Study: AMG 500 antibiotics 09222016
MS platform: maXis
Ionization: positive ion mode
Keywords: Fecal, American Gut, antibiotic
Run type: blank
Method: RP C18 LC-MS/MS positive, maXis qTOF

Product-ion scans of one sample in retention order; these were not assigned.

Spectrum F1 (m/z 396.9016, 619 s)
m/z 117.9975; 9 | 182.8893; 12 | 190.8743; 11 | 200.8744; 9 | 200.8956; 20 | 210.8795; 9 | 226.8948; 13 | 228.8889; 40 | 233.0883; 9 | 233.8876; 10 | 238.8624; 13 | 254.8937; 27 | 256.8864; 97 | 266.9176; 11 | 272.8984; 10 | 325.8427; 10 | 349.8716; 15 | 350.8172; 10 | 350.8721; 100 | 351.8642; 11 | 365.9752; 11 | 367.8062; 10

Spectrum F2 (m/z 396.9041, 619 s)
m/z 180.8884; 8 | 182.8850; 13 | 192.8666; 17 | 196.8857; 8 | 200.8876; 8 | 204.8812; 8 | 210.8805; 10 | 214.8923; 8 | 220.8611; 14 | 228.8910; 53 | 238.8714; 16 | 248.9039; 7 | 254.8850; 8 | 256.8832; 64 | 274.8996; 19 | 284.9034; 7 | 307.8584; 7 | 340.8126; 8 | 344.7470; 7 | 349.8811; 7 | 350.8692; 100 | 394.9037; 7

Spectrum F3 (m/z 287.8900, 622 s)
m/z 174.8914; 13 | 179.0211; 11 | 179.8786; 12 | 190.8783; 15 | 197.8984; 9 | 198.8964; 16 | 208.8817; 18 | 215.9019; 12 | 219.8697; 9 | 224.9003; 18 | 224.9344; 10 | 226.8933; 71 | 227.8952; 12 | 237.8793; 12 | 246.8611; 10 | 254.8909; 37 | 263.8654; 11 | 264.8747; 15 | 280.9002; 12 | 281.8200; 9 | 282.8852; 100 | 283.8821; 11

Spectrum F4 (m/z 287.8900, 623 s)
m/z 109.0695; 6 | 131.9739; 9 | 174.9863; 10 | 190.8716; 10 | 198.8953; 9 | 199.1615; 6 | 200.8707; 9 | 206.8817; 6 | 208.8835; 24 | 219.8668; 7 | 224.8938; 8 | 226.8957; 38 | 238.9093; 6 | 243.9689; 10 | 246.8591; 8 | 254.8887; 21 | 255.9168; 6 | 257.9262; 9 | 264.8731; 17 | 280.8998; 6 | 282.8831; 100 | 283.8854; 19

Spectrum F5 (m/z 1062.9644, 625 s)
m/z 140.0714; 15 | 155.9743; 13 | 212.9832; 14 | 243.0370; 14 | 247.9335; 28 | 248.9157; 13 | 258.9643; 22 | 319.9279; 17 | 321.9305; 21 | 574.3512; 17 | 582.4983; 13 | 677.9859; 22 | 678.9822; 15 | 775.1506; 15 | 789.9916; 67 | 995.9487; 97 | 996.9396; 15 | 1011.9235; 14 | 1039.9514; 100 | 1040.8485; 13 | 1040.9657; 24 | 1057.9569; 16

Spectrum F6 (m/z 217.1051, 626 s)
m/z 97.9688; 13 | 108.9809; 6 | 113.9633; 24 | 115.9561; 14 | 120.0296; 6 | 123.9626; 10 | 129.9760; 3 | 131.9745; 17 | 160.9817; 14 | 165.9835; 9 | 169.9718; 12 | 173.0313; 7 | 173.0830; 5 | 174.0195; 10 | 176.9870; 8 | 179.9740; 6 | 192.9744; 6 | 200.9216; 8 | 211.9780; 8 | 212.9492; 9 | 217.1041; 100

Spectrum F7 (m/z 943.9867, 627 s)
m/z 194.8591; 6 | 211.8963; 10 | 254.8818; 7 | 259.9451; 6 | 353.0135; 9 | 408.7359; 10 | 411.1674; 11 | 415.7080; 11 | 430.7438; 8 | 464.7447; 8 | 530.0686; 7 | 546.9641; 6 | 590.6005; 8 | 601.6891; 6 | 626.5550; 7 | 644.1541; 7 | 663.6301; 8 | 761.4257; 9 | 775.8051; 7 | 830.3864; 8 | 889.9207; 11 | 943.9963; 100

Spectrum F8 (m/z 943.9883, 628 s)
m/z 83.9129; 5 | 424.1547; 5 | 458.6945; 5 | 492.2028; 6 | 607.6965; 7 | 744.4445; 6 | 770.1894; 6 | 772.1130; 6 | 795.6098; 5 | 797.1039; 6 | 815.8195; 4 | 834.5419; 5 | 839.6188; 5 | 847.8514; 4 | 867.9918; 7 | 868.1385; 5 | 874.6744; 5 | 884.7343; 5 | 888.7413; 5 | 922.0031; 11 | 923.0007; 5 | 943.9930; 100

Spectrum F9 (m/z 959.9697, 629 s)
m/z 190.8742; 25 | 206.8901; 17 | 226.8986; 23 | 245.9313; 15 | 315.8704; 14 | 357.9103; 13 | 412.7843; 14 | 442.6978; 13 | 524.7953; 13 | 592.1161; 14 | 598.8121; 12 | 600.6234; 15 | 611.5923; 14 | 622.9258; 15 | 690.1896; 15 | 773.6386; 16 | 805.6848; 16 | 858.3246; 14 | 875.1449; 13 | 941.0106; 16 | 950.4722; 13 | 957.9869; 100

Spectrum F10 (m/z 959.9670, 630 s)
m/z 167.9334; 14 | 185.9506; 14 | 191.0014; 19 | 235.9789; 17 | 236.9579; 14 | 267.9172; 13 | 321.9316; 19 | 383.9601; 15 | 492.5786; 14 | 548.1030; 13 | 570.2419; 19 | 629.6286; 13 | 678.9682; 15 | 711.7164; 17 | 738.2643; 13 | 770.6539; 16 | 805.8652; 24 | 851.6639; 28 | 904.9786; 15 | 932.9591; 13 | 957.9922; 100 | 958.1192; 15

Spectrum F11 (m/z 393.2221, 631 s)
m/z 135.9994; 20 | 140.9975; 29 | 146.9901; 17 | 149.0222; 62 | 167.0151; 17 | 167.0367; 19 | 179.0160; 23 | 183.0110; 22 | 254.8929; 25 | 256.8966; 18 | 271.0927; 25 | 293.9170; 18 | 307.1384; 44 | 327.1628; 23 | 329.1806; 35 | 338.7187; 18 | 347.1855; 100 | 348.1925; 18 | 348.8780; 59 | 350.8762; 24 | 365.2014; 22 | 365.3498; 20

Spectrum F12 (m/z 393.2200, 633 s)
m/z 140.9999; 14 | 149.0269; 37 | 157.0994; 12 | 159.9735; 12 | 165.0367; 13 | 176.9814; 11 | 192.9137; 12 | 218.0502; 12 | 246.9131; 12 | 253.0953; 12 | 254.8878; 24 | 257.0880; 13 | 258.0798; 11 | 311.1751; 24 | 325.1477; 15 | 327.1711; 21 | 329.1780; 16 | 336.8741; 14 | 347.1860; 100 | 365.1960; 36 | 366.2083; 11 | 370.2034; 13

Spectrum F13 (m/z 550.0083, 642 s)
m/z 95.0096; 24 | 113.9612; 8 | 115.9590; 41 | 131.9742; 16 | 133.9693; 100 | 151.9788; 36 | 245.9426; 11 | 247.9348; 13 | 321.9344; 12 | 370.9828; 8 | 458.9619; 8 | 470.9810; 20 | 471.9870; 15 | 474.7535; 9 | 482.4937; 11 | 496.4767; 18 | 525.9949; 11 | 526.9920; 74 | 527.5035; 18 | 528.0012; 37 | 537.0036; 11 | 546.9465; 8

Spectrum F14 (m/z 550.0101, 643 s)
m/z 113.9657; 13 | 115.9597; 77 | 133.9700; 100 | 135.9696; 11 | 151.9807; 31 | 175.9843; 10 | 200.9668; 10 | 226.2808; 10 | 245.9350; 26 | 247.9342; 35 | 297.3333; 10 | 321.9402; 11 | 358.8955; 11 | 413.9421; 10 | 453.9447; 10 | 470.9841; 21 | 481.9917; 19 | 515.4794; 17 | 526.9885; 50 | 527.4916; 21 | 536.9979; 21 | 538.4996; 12

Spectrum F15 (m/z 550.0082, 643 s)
m/z 74.9302; 14 | 90.9464; 16 | 113.9621; 27 | 115.9603; 85 | 131.9747; 15 | 133.9695; 100 | 151.9809; 66 | 166.0298; 16 | 245.9351; 17 | 246.9194; 13 | 247.9344; 17 | 250.9079; 19 | 265.9408; 23 | 271.9297; 25 | 316.9019; 13 | 347.9940; 14 | 348.9693; 13 | 453.9415; 16 | 470.9874; 29 | 526.9947; 42 | 527.4892; 22 | 529.4833; 14

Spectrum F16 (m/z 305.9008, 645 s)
m/z 126.9658; 12 | 132.9943; 15 | 163.8855; 11 | 174.0104; 11 | 180.8889; 12 | 181.0429; 13 | 187.9249; 11 | 192.8656; 11 | 199.1708; 13 | 200.8619; 12 | 205.8823; 11 | 212.9868; 11 | 213.8835; 22 | 214.8944; 20 | 226.7485; 14 | 227.2001; 24 | 233.9083; 11 | 253.8808; 100 | 254.8875; 11 | 280.9224; 17 | 281.8709; 32 | 282.8803; 28

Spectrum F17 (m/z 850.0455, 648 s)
m/z 182.9679; 1 | 212.9227; 2 | 228.9105; 4 | 236.9581; 2 | 241.9451; 1 | 243.9457; 4 | 245.9379; 7 | 246.9250; 4 | 247.9316; 2 | 319.9296; 3 | 338.9382; 2 | 368.9813; 2 | 392.9396; 2 | 411.9380; 2 | 454.9550; 1 | 543.9589; 3 | 563.9823; 2 | 675.9764; 6 | 808.0011; 100 | 809.0034; 17 | 810.0027; 4 | 850.0441; 17

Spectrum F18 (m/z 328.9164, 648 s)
m/z 100.9700; 11 | 103.0047; 10 | 135.0834; 11 | 152.9837; 10 | 162.8767; 11 | 180.8867; 12 | 190.8729; 20 | 199.0582; 10 | 208.8844; 18 | 226.8941; 51 | 246.8622; 10 | 254.8949; 13 | 260.8644; 14 | 261.1312; 11 | 264.8798; 20 | 282.8210; 12 | 282.8835; 100 | 284.8836; 9 | 286.2839; 27 | 287.0570; 11 | 287.2863; 11 | 326.3838; 13

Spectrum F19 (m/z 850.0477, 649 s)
m/z 175.9888; 3 | 183.9527; 3 | 227.9255; 3 | 234.9645; 2 | 243.9399; 3 | 245.9379; 6 | 247.9340; 2 | 248.9218; 3 | 299.9261; 2 | 317.9364; 3 | 319.9293; 5 | 359.9448; 2 | 411.9488; 2 | 471.9649; 4 | 563.9614; 3 | 655.9766; 2 | 675.9858; 7 | 676.9759; 2 | 807.9997; 100 | 809.0027; 20 | 810.0032; 3 | 850.0467; 13

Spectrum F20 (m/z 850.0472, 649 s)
m/z 173.9938; 2 | 175.9884; 2 | 212.9163; 2 | 227.9283; 4 | 228.9362; 2 | 243.9442; 2 | 245.9370; 4 | 246.9211; 3 | 247.9341; 3 | 254.9726; 2 | 299.9271; 3 | 431.9453; 2 | 563.9644; 2 | 583.9819; 2 | 675.0718; 2 | 675.9797; 7 | 676.9827; 2 | 807.9133; 2 | 808.0001; 100 | 809.0032; 14 | 810.0143; 3 | 850.0421; 15

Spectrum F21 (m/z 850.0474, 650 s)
m/z 155.9831; 2 | 185.9505; 2 | 229.9091; 2 | 241.9548; 2 | 243.9431; 2 | 244.9294; 2 | 245.9362; 7 | 246.9281; 3 | 247.9352; 3 | 254.9773; 2 | 340.9281; 2 | 391.9299; 2 | 471.9565; 2 | 482.9900; 2 | 523.9482; 2 | 563.9669; 3 | 655.9763; 3 | 675.9852; 8 | 807.9053; 3 | 807.9992; 100 | 809.0024; 13 | 810.0059; 3

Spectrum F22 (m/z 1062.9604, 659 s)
m/z 229.9214; 14 | 268.9226; 17 | 316.8573; 11 | 330.9560; 11 | 339.9305; 14 | 344.9351; 12 | 413.9691; 11 | 433.9499; 14 | 532.2121; 13 | 539.2192; 13 | 677.9826; 20 | 789.9908; 47 | 790.9844; 14 | 977.9433; 23 | 995.9608; 66 | 996.9719; 31 | 1013.9492; 11 | 1019.9778; 13 | 1039.8561; 16 | 1039.9458; 100 | 1040.9532; 23 | 1057.9169; 12

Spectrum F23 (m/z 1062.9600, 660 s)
m/z 185.9520; 17 | 188.1551; 12 | 229.9258; 14 | 250.9115; 25 | 319.9301; 16 | 321.9269; 28 | 411.8818; 16 | 451.7855; 13 | 635.9757; 17 | 677.9782; 40 | 769.9855; 15 | 789.9979; 43 | 790.9699; 19 | 902.0066; 14 | 993.9463; 18 | 995.9512; 85 | 997.9634; 16 | 1037.9613; 14 | 1038.9705; 13 | 1039.9521; 100 | 1040.9473; 24 | 1057.9240; 15

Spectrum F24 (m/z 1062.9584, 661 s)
m/z 147.0690; 19 | 301.8506; 19 | 321.9323; 57 | 407.7238; 16 | 466.9109; 15 | 564.9641; 16 | 565.9616; 44 | 640.6484; 15 | 661.3513; 17 | 677.9804; 30 | 688.5428; 15 | 789.9886; 58 | 790.9805; 23 | 853.5808; 16 | 902.0011; 19 | 977.9567; 21 | 995.9517; 61 | 996.9539; 28 | 1013.9817; 26 | 1039.9503; 100 | 1041.9203; 15 | 1062.9451; 16

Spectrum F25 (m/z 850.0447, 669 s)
m/z 181.9615; 3 | 185.9537; 2 | 191.9894; 2 | 232.9238; 2 | 245.9358; 5 | 246.9222; 7 | 247.9338; 5 | 254.9741; 2 | 299.9247; 2 | 319.9441; 3 | 411.9415; 3 | 523.9624; 3 | 543.9579; 3 | 563.9636; 3 | 655.9688; 3 | 675.9717; 5 | 720.6181; 2 | 807.8984; 2 | 808.0012; 100 | 809.0076; 14 | 810.0049; 3 | 850.0524; 16

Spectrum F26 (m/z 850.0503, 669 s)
m/z 182.9688; 4 | 183.9557; 3 | 227.9268; 6 | 245.9380; 14 | 246.9180; 5 | 247.9361; 4 | 248.9171; 3 | 268.9199; 6 | 317.9391; 6 | 319.9328; 6 | 348.9725; 3 | 359.9478; 3 | 451.9489; 5 | 471.9674; 3 | 523.9628; 3 | 563.9631; 3 | 583.9623; 4 | 655.9716; 5 | 675.9762; 12 | 807.9994; 100 | 809.0028; 18 | 850.0496; 9

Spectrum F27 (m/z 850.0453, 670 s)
m/z 185.9495; 2 | 212.9149; 2 | 215.9739; 2 | 216.9553; 2 | 225.9320; 2 | 236.9595; 2 | 242.9297; 2 | 245.9350; 8 | 246.9245; 3 | 248.9230; 2 | 266.9256; 2 | 320.9196; 2 | 462.9798; 2 | 543.9547; 2 | 544.9601; 2 | 563.9721; 3 | 583.9705; 2 | 675.9768; 10 | 693.9968; 3 | 808.0008; 100 | 809.0052; 15 | 850.0483; 13

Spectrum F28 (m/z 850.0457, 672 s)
m/z 185.9492; 2 | 228.9129; 2 | 232.9449; 2 | 243.9425; 3 | 245.9363; 11 | 246.9198; 6 | 247.9333; 3 | 248.9193; 4 | 266.9308; 2 | 339.9392; 2 | 451.9559; 4 | 471.9603; 3 | 543.9591; 2 | 563.9714; 4 | 583.9725; 2 | 655.9782; 5 | 675.9747; 12 | 693.9771; 2 | 807.9987; 100 | 809.0040; 16 | 809.9957; 2 | 850.0383; 11

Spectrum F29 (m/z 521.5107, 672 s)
m/z 127.1478; 16 | 130.0009; 17 | 133.9763; 26 | 229.9348; 21 | 237.1474; 17 | 239.8090; 27 | 265.9423; 17 | 321.9315; 29 | 345.9246; 18 | 383.1905; 18 | 397.0003; 17 | 426.8583; 16 | 442.4702; 20 | 451.4861; 75 | 454.9372; 23 | 481.2738; 16 | 498.4994; 44 | 507.4906; 100 | 507.7288; 19 | 508.0053; 46 | 513.0032; 18 | 516.5243; 23

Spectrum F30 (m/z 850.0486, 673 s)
m/z 153.9865; 2 | 175.9896; 2 | 183.9527; 3 | 232.9271; 2 | 245.9367; 6 | 246.9205; 4 | 248.9139; 2 | 297.9334; 3 | 299.9256; 2 | 317.9391; 3 | 319.9262; 2 | 339.9362; 2 | 359.9530; 2 | 368.9805; 2 | 431.9498; 2 | 501.0180; 2 | 543.9596; 4 | 563.9667; 2 | 675.9811; 11 | 807.9995; 100 | 809.0036; 14 | 850.0460; 18

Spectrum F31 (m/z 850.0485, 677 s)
m/z 175.9852; 4 | 185.9517; 4 | 234.9697; 5 | 236.9630; 2 | 240.2048; 2 | 243.9459; 4 | 245.9381; 11 | 246.9207; 4 | 247.9341; 5 | 264.9338; 3 | 317.9442; 3 | 319.9277; 3 | 339.9408; 3 | 348.9745; 2 | 543.9637; 2 | 655.9756; 4 | 675.9767; 7 | 693.9807; 2 | 808.0006; 100 | 808.1315; 2 | 809.0061; 14 | 850.0535; 13

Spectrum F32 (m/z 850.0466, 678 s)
m/z 201.9630; 2 | 244.9285; 2 | 245.9390; 7 | 246.9185; 6 | 248.9202; 2 | 291.8663; 2 | 319.9252; 2 | 431.9427; 3 | 451.9535; 2 | 471.9615; 2 | 480.0003; 2 | 493.7606; 2 | 518.1024; 2 | 543.9579; 4 | 563.9612; 3 | 655.9650; 4 | 675.9832; 5 | 723.4103; 2 | 807.9996; 100 | 809.0034; 11 | 810.0139; 2 | 850.0477; 10

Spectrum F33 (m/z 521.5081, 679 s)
m/z 87.0430; 16 | 186.9940; 16 | 196.0049; 23 | 208.8456; 27 | 244.0368; 22 | 247.9317; 17 | 268.9347; 17 | 273.8921; 18 | 299.0729; 23 | 303.0410; 22 | 311.3083; 36 | 317.0045; 19 | 395.4793; 20 | 439.8083; 18 | 442.4891; 100 | 451.4901; 49 | 463.3072; 19 | 472.4803; 19 | 498.4947; 18 | 507.4973; 77 | 507.9908; 17 | 510.0168; 20

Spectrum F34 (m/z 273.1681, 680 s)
m/z 89.9645; 8 | 132.9251; 9 | 135.9710; 7 | 137.1358; 9 | 161.0050; 7 | 171.1221; 8 | 178.9946; 5 | 208.9744; 10 | 209.1696; 7 | 209.9615; 8 | 210.9322; 10 | 214.0980; 4 | 215.0015; 7 | 219.1799; 9 | 231.9923; 13 | 248.8999; 5 | 253.2195; 9 | 255.1605; 10 | 256.1145; 10 | 267.0493; 5 | 268.8628; 7 | 273.1661; 100

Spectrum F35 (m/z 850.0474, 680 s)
m/z 212.9207; 3 | 243.9434; 3 | 245.9372; 5 | 248.9191; 5 | 250.9120; 2 | 299.9259; 3 | 317.9396; 2 | 320.9165; 3 | 339.9388; 3 | 358.8154; 2 | 388.9855; 5 | 471.9578; 3 | 543.9665; 2 | 563.9626; 6 | 655.9739; 3 | 675.9750; 12 | 676.9515; 2 | 694.0109; 2 | 807.9964; 100 | 809.0038; 15 | 810.0167; 2 | 850.0501; 9

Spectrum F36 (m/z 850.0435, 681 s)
m/z 134.9936; 2 | 155.0012; 2 | 173.9899; 2 | 212.9177; 3 | 228.9068; 2 | 236.9500; 3 | 243.9409; 3 | 245.9383; 6 | 246.9221; 3 | 247.9342; 2 | 263.9487; 2 | 317.9419; 3 | 319.9342; 2 | 431.9549; 2 | 543.9634; 2 | 563.9691; 4 | 675.9780; 10 | 694.0016; 2 | 807.9995; 100 | 809.0048; 18 | 810.0150; 3 | 850.0465; 16

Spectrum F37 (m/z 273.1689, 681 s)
m/z 95.0846; 7 | 98.9850; 6 | 107.0849; 7 | 109.0973; 7 | 115.9681; 10 | 133.0984; 13 | 147.0820; 8 | 155.1026; 8 | 175.1177; 10 | 185.9595; 7 | 185.9915; 4 | 201.8359; 10 | 214.2240; 8 | 249.9581; 7 | 253.1926; 8 | 254.2159; 8 | 271.2123; 7 | 273.1688; 100

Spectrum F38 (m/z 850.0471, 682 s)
m/z 157.9716; 2 | 173.9885; 3 | 228.9079; 3 | 229.9177; 3 | 232.9196; 3 | 234.9617; 3 | 243.9373; 3 | 245.9342; 16 | 246.9219; 5 | 247.9223; 2 | 256.9697; 3 | 319.9341; 4 | 449.9543; 2 | 451.9449; 2 | 563.9728; 5 | 655.9710; 7 | 675.9755; 16 | 695.9369; 3 | 807.9995; 100 | 809.0102; 21 | 809.9913; 3 | 850.0406; 12

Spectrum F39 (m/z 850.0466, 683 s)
m/z 175.9915; 5 | 182.9727; 3 | 185.9506; 5 | 216.9559; 3 | 243.9412; 5 | 245.9375; 18 | 247.9308; 4 | 248.9201; 3 | 250.9184; 4 | 270.9189; 5 | 299.9379; 5 | 431.9510; 4 | 451.9578; 4 | 471.9711; 4 | 543.9642; 6 | 563.9712; 4 | 655.9772; 4 | 675.9822; 12 | 807.9991; 100 | 808.9154; 3 | 809.0128; 25 | 850.0426; 16

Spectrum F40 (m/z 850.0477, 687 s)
m/z 160.9826; 2 | 175.9841; 2 | 243.9384; 4 | 245.9358; 7 | 248.9183; 4 | 299.2545; 2 | 318.9201; 2 | 319.9189; 2 | 371.2674; 2 | 419.7871; 3 | 431.9475; 4 | 523.4739; 2 | 524.4821; 3 | 563.9631; 7 | 675.9738; 6 | 694.0034; 2 | 807.8687; 2 | 807.9193; 3 | 808.0001; 100 | 809.0037; 19 | 809.9999; 7 | 850.0534; 20

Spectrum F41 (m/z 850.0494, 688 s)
m/z 176.0240; 2 | 183.9528; 2 | 212.9156; 6 | 227.9291; 2 | 243.9429; 2 | 245.9396; 7 | 246.9185; 5 | 247.2145; 2 | 297.9278; 2 | 309.2748; 2 | 319.9346; 3 | 339.9426; 3 | 359.1685; 2 | 431.9394; 2 | 477.1162; 2 | 655.9761; 2 | 675.9833; 6 | 694.0041; 4 | 808.0024; 100 | 809.0025; 17 | 810.0053; 4 | 850.0522; 18

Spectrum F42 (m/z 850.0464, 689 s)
m/z 175.9904; 4 | 243.9402; 6 | 245.9390; 8 | 246.9210; 10 | 247.9314; 3 | 255.2334; 3 | 297.9306; 3 | 299.9249; 4 | 319.9351; 6 | 339.9435; 4 | 411.9446; 3 | 471.9561; 7 | 543.9654; 3 | 563.9666; 3 | 635.9744; 3 | 655.9799; 5 | 675.9824; 19 | 676.9780; 3 | 695.9938; 3 | 807.9991; 100 | 809.0015; 15 | 850.0569; 12

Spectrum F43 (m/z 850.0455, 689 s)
m/z 182.9713; 3 | 227.9273; 3 | 232.9144; 3 | 245.9380; 6 | 246.9205; 3 | 248.9151; 3 | 263.9520; 4 | 299.9301; 3 | 319.9361; 5 | 359.9461; 3 | 411.9412; 3 | 469.9789; 2 | 563.9618; 2 | 583.9744; 3 | 655.9890; 3 | 675.9816; 11 | 695.9922; 3 | 807.8827; 3 | 807.9979; 100 | 808.9998; 27 | 810.0121; 3 | 850.0492; 23

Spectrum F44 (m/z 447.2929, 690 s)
m/z 109.1025; 8 | 151.0194; 5 | 173.1199; 8 | 177.0212; 5 | 177.0911; 5 | 201.0023; 10 | 247.0854; 7 | 247.2495; 11 | 266.9440; 11 | 295.1115; 7 | 309.2764; 8 | 313.2729; 7 | 327.0404; 5 | 328.1733; 9 | 331.2148; 8 | 334.8536; 6 | 371.0934; 7 | 380.8396; 5 | 413.6611; 7 | 425.3252; 9 | 445.2756; 13 | 447.2930; 100

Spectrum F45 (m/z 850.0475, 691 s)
m/z 154.9972; 4 | 161.1368; 3 | 175.9912; 5 | 212.9202; 3 | 227.9291; 7 | 245.9392; 15 | 248.9262; 3 | 254.9695; 3 | 287.9909; 4 | 299.2552; 7 | 299.9323; 4 | 324.9318; 3 | 431.9496; 4 | 523.9667; 4 | 543.9572; 5 | 563.9572; 8 | 655.9745; 4 | 675.9828; 9 | 676.9920; 5 | 807.9103; 4 | 808.0051; 100 | 809.0012; 17

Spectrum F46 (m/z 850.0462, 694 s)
m/z 81.0355; 3 | 175.9893; 3 | 185.9519; 4 | 245.9372; 5 | 246.9186; 2 | 247.9331; 2 | 248.9125; 3 | 266.9269; 2 | 307.9824; 2 | 317.9429; 2 | 319.9334; 3 | 471.9662; 2 | 523.4600; 4 | 543.9714; 3 | 655.9852; 3 | 675.9747; 7 | 807.8608; 2 | 808.0009; 100 | 809.0013; 19 | 810.0065; 3 | 824.6978; 2 | 850.0501; 16

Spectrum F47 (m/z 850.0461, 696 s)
m/z 175.9848; 3 | 206.9114; 2 | 212.9188; 3 | 243.9412; 5 | 244.9255; 4 | 245.9359; 13 | 247.9341; 2 | 248.9147; 3 | 255.2317; 4 | 266.9315; 2 | 299.2615; 5 | 299.9290; 2 | 563.9564; 2 | 583.9742; 2 | 655.9734; 3 | 675.9843; 5 | 693.9932; 2 | 697.0055; 2 | 808.0010; 100 | 809.0063; 20 | 810.0071; 2 | 850.0447; 24

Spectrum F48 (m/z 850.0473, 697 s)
m/z 175.9900; 4 | 227.9288; 4 | 228.9134; 5 | 245.9380; 14 | 246.9225; 10 | 299.9225; 5 | 319.9383; 7 | 320.9174; 3 | 339.9375; 4 | 389.9435; 4 | 460.0028; 4 | 523.4748; 3 | 524.4800; 4 | 543.9533; 7 | 563.9742; 9 | 655.9656; 4 | 675.9828; 25 | 807.8028; 4 | 807.9969; 100 | 809.0009; 20 | 809.9934; 6 | 850.0491; 23

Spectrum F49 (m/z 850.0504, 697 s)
m/z 175.9899; 3 | 182.9759; 4 | 226.9110; 3 | 236.9579; 3 | 245.9368; 16 | 247.9352; 5 | 248.9213; 4 | 299.2525; 6 | 313.2831; 3 | 317.9323; 3 | 431.9481; 4 | 451.9498; 4 | 523.4805; 3 | 543.9616; 4 | 655.9727; 3 | 675.9885; 10 | 693.9927; 4 | 695.0068; 4 | 695.9943; 3 | 807.9976; 100 | 809.0031; 16 | 850.0397; 8

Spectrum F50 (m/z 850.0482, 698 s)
m/z 185.9534; 2 | 212.9163; 3 | 227.9287; 2 | 244.9290; 2 | 245.9352; 7 | 246.9190; 3 | 248.9177; 2 | 266.9236; 3 | 299.2601; 3 | 299.9294; 4 | 319.9374; 4 | 337.9464; 4 | 451.9575; 5 | 523.4686; 4 | 563.9772; 3 | 675.9821; 10 | 676.9723; 3 | 693.9960; 3 | 807.9988; 100 | 809.0030; 15 | 810.0011; 3 | 850.0598; 12

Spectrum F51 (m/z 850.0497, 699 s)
m/z 176.9946; 2 | 212.9170; 2 | 227.9241; 2 | 245.9345; 6 | 246.9240; 5 | 248.9204; 2 | 299.2628; 3 | 319.9266; 2 | 431.9503; 2 | 451.9507; 3 | 471.9563; 3 | 524.4750; 3 | 543.9587; 3 | 563.9623; 3 | 610.3715; 2 | 655.9767; 4 | 675.9796; 8 | 756.0743; 2 | 807.9995; 100 | 809.0059; 15 | 810.0013; 4 | 850.0410; 13

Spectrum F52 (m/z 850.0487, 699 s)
m/z 149.9514; 3 | 175.9880; 6 | 185.9497; 3 | 232.9182; 4 | 245.9362; 15 | 246.9250; 3 | 254.9742; 3 | 297.9326; 3 | 299.2592; 4 | 299.9346; 4 | 319.9393; 4 | 411.9411; 3 | 431.9505; 3 | 451.9505; 6 | 563.9594; 4 | 583.9798; 3 | 635.9858; 3 | 655.9717; 4 | 675.9795; 18 | 808.0001; 100 | 809.0026; 19 | 850.0439; 13

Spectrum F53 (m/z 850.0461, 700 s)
m/z 115.0763; 2 | 175.9879; 4 | 227.9320; 2 | 243.9424; 2 | 245.9393; 7 | 256.2368; 2 | 298.1438; 2 | 299.2630; 5 | 309.2796; 2 | 359.9463; 3 | 392.1331; 2 | 431.9328; 2 | 451.9452; 2 | 523.4740; 6 | 525.4879; 2 | 675.9800; 7 | 693.9894; 3 | 695.9763; 2 | 808.0012; 100 | 809.0017; 18 | 810.0067; 3 | 850.0485; 10

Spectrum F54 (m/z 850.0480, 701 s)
m/z 166.0284; 2 | 185.9489; 5 | 243.9450; 4 | 245.9394; 9 | 255.2309; 3 | 299.2621; 3 | 299.9271; 7 | 317.9379; 4 | 319.9398; 2 | 431.9569; 4 | 523.4727; 5 | 523.9624; 5 | 543.9561; 3 | 563.9621; 3 | 564.9684; 3 | 625.3604; 2 | 675.9764; 14 | 807.9269; 3 | 807.9996; 100 | 809.0065; 6 | 810.0097; 2 | 850.0484; 16

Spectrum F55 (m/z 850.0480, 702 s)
m/z 182.9673; 3 | 185.9499; 3 | 212.9177; 5 | 227.9286; 4 | 243.9462; 3 | 245.9400; 12 | 246.9213; 10 | 247.9365; 3 | 250.9109; 4 | 299.2597; 5 | 319.9507; 2 | 523.4721; 2 | 543.9604; 3 | 563.9653; 4 | 564.9675; 2 | 675.9734; 7 | 695.9946; 4 | 808.0012; 100 | 808.7822; 2 | 809.0107; 17 | 810.0119; 2 | 850.0486; 19

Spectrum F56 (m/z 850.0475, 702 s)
m/z 167.9387; 4 | 227.9236; 3 | 243.9451; 2 | 245.9357; 7 | 247.9360; 2 | 248.9199; 3 | 250.9122; 3 | 261.9454; 3 | 299.2563; 5 | 319.9313; 4 | 320.9187; 3 | 427.2393; 3 | 459.4895; 3 | 523.4709; 8 | 543.9536; 9 | 563.9618; 7 | 675.9814; 11 | 695.9767; 3 | 808.0030; 100 | 809.0040; 15 | 810.0043; 5 | 850.0465; 14

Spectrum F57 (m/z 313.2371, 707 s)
m/z 95.0504; 7 | 119.0863; 5 | 149.0923; 5 | 200.0941; 8 | 215.1781; 6 | 218.8742; 8 | 227.0253; 6 | 249.2251; 7 | 253.8390; 6 | 254.1395; 6 | 257.1577; 8 | 269.1267; 7 | 277.2298; 4 | 283.0303; 3 | 287.0945; 5 | 288.9691; 10 | 300.0060; 4 | 311.3112; 6 | 313.2348; 100

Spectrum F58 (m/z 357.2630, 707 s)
m/z 88.0710; 5 | 119.0684; 9 | 177.1730; 9 | 178.1668; 5 | 179.1779; 8 | 198.1923; 6 | 210.0926; 5 | 227.0335; 5 | 255.1472; 6 | 265.2578; 10 | 267.0431; 4 | 267.0781; 7 | 270.2230; 8 | 274.8871; 8 | 284.2423; 12 | 293.2084; 6 | 317.9094; 5 | 355.1885; 6 | 355.2541; 29 | 357.2626; 100

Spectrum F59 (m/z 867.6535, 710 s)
m/z 117.0895; 1 | 184.0735; 1 | 221.1440; 1 | 255.2353; 9 | 256.2386; 1 | 299.2589; 2 | 309.2804; 2 | 310.2803; 9 | 311.2851; 2 | 537.4799; 1 | 538.5021; 1 | 585.3988; 2 | 727.0945; 1 | 753.3080; 1 | 772.9017; 1 | 828.5550; 1 | 838.1812; 1 | 863.7015; 8 | 864.7023; 4 | 865.5714; 1 | 865.7053; 3 | 867.6541; 100

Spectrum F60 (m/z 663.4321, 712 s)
m/z 87.0412; 2 | 129.0575; 2 | 143.0881; 2 | 152.0225; 2 | 155.1775; 2 | 159.1124; 2 | 207.0814; 2 | 227.1988; 4 | 253.0358; 2 | 256.2311; 2 | 279.7616; 2 | 323.0512; 2 | 373.0527; 2 | 383.1367; 2 | 430.2007; 2 | 463.2439; 3 | 607.4089; 4 | 643.3198; 2 | 660.4902; 2 | 661.4563; 7 | 661.8987; 4 | 663.4324; 100

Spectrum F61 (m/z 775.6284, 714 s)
m/z 87.0435; 9 | 123.1165; 2 | 157.1044; 2 | 162.9657; 3 | 184.0742; 4 | 227.2002; 39 | 228.2067; 9 | 245.9350; 2 | 255.2330; 93 | 256.2321; 11 | 283.2644; 100 | 284.2679; 27 | 285.2428; 2 | 285.2697; 2 | 286.9443; 2 | 311.2938; 34 | 312.2993; 8 | 317.9236; 2 | 388.3282; 2 | 541.9819; 3 | 693.9932; 15 | 736.0275; 7

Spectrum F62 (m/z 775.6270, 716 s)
m/z 85.1006; 2 | 87.0451; 5 | 99.0784; 1 | 117.0933; 2 | 133.0861; 2 | 177.1115; 1 | 227.2007; 30 | 228.2058; 2 | 255.0049; 2 | 255.1778; 2 | 255.2322; 100 | 256.2380; 14 | 283.2644; 88 | 284.2673; 12 | 285.2677; 2 | 311.2943; 43 | 312.2942; 7 | 313.3101; 2 | 541.9538; 2 | 561.9666; 2 | 693.9892; 13 | 736.0376; 4

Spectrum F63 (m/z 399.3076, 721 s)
m/z 95.0866; 5 | 109.0971; 3 | 115.9652; 2 | 118.0766; 4 | 133.9792; 3 | 135.9679; 4 | 187.1540; 6 | 209.8138; 3 | 221.1560; 2 | 277.2181; 4 | 288.0935; 5 | 310.9574; 4 | 357.1580; 3 | 397.2659; 11 | 399.3112; 100
